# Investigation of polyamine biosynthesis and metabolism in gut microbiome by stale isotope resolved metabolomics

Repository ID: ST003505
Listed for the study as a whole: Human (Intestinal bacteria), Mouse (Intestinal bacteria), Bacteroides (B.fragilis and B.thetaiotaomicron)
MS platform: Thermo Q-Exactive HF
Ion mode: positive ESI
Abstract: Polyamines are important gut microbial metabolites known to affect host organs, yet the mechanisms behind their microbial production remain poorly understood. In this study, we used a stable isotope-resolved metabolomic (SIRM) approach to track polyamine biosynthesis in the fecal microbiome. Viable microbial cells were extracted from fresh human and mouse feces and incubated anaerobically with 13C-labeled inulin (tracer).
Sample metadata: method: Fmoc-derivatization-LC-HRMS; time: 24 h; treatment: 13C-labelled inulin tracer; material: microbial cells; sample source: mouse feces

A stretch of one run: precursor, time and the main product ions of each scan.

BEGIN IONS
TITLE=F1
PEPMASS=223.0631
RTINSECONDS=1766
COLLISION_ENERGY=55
54.731 568
55.982 594
58.495 624
62.465 639
69.238 611
95.103 727
130.671 811
131.184 823
142.340 770
174.281 740
177.826 999
END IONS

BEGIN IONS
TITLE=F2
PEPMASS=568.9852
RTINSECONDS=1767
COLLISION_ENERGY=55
50.013 894
58.386 713
92.899 999
94.178 742
97.208 882
113.549 857
137.257 868
210.641 972
245.239 943
403.594 949
END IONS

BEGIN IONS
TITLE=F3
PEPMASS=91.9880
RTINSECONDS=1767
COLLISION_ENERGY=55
61.943 742
62.358 873
69.115 775
71.169 807
81.222 999
86.748 974
END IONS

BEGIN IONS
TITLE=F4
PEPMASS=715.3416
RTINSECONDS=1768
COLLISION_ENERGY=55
97.964 787
189.043 729
294.710 774
476.446 865
611.306 999
END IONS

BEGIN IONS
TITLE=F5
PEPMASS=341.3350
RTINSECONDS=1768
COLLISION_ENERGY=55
60.099 586
62.523 731
77.247 630
87.363 672
91.457 812
96.796 754
136.761 916
161.496 834
302.802 773
308.328 999
END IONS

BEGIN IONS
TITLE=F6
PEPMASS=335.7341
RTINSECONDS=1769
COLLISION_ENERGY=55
54.192 666
57.724 753
61.289 704
72.537 745
79.813 864
102.026 838
102.287 751
104.600 999
226.993 882
END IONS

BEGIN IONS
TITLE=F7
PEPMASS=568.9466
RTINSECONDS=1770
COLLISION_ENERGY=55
62.939 940
201.418 999
END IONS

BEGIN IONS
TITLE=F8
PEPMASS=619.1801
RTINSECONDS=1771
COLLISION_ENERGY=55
178.937 787
203.997 930
276.284 999
377.402 951
END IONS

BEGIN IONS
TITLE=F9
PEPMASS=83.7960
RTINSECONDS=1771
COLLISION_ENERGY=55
61.997 999
65.848 757
69.121 850
73.207 874
END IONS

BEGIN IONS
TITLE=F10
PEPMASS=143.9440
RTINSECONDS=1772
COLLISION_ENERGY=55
67.216 956
68.935 916
75.862 908
77.790 969
79.770 853
105.428 999
140.504 881
END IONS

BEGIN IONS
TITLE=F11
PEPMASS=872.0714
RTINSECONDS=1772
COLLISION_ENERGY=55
65.097 781
78.791 883
89.250 815
92.340 999
174.911 806
177.289 820
202.899 975
END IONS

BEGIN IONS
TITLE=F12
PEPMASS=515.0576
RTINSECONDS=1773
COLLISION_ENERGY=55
50.029 746
80.912 792
147.819 879
211.164 957
232.069 929
455.518 999
END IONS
